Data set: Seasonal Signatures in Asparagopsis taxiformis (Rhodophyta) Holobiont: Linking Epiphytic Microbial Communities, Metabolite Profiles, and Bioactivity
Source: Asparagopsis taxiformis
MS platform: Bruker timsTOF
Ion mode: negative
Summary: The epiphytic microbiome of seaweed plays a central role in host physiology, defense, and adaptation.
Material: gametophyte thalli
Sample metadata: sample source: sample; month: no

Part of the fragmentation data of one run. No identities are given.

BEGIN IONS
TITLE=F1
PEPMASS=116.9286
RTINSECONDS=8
100.9255 100
116.9295 90
END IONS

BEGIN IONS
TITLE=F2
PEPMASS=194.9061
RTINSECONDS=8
176.8967 100
END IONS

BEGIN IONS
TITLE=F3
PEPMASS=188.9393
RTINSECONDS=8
126.9052 100
END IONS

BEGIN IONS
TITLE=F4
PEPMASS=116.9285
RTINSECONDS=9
116.9286 100
END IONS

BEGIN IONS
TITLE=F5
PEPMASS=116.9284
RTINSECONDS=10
116.9270 100
END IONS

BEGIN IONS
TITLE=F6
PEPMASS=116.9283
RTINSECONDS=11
116.9295 100
END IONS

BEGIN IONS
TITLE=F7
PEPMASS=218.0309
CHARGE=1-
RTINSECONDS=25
137.0234 100
END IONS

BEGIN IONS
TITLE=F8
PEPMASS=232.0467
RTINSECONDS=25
126.9868 100
END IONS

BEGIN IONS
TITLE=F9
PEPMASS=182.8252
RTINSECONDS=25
124.9906 100
182.8255 84
END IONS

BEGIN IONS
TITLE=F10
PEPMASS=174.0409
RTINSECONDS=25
128.0347 100
END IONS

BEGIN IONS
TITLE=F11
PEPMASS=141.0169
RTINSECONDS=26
140.8703 100
END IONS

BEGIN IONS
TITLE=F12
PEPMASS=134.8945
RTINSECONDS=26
134.8961 100
135.8938 41
136.8781 70
END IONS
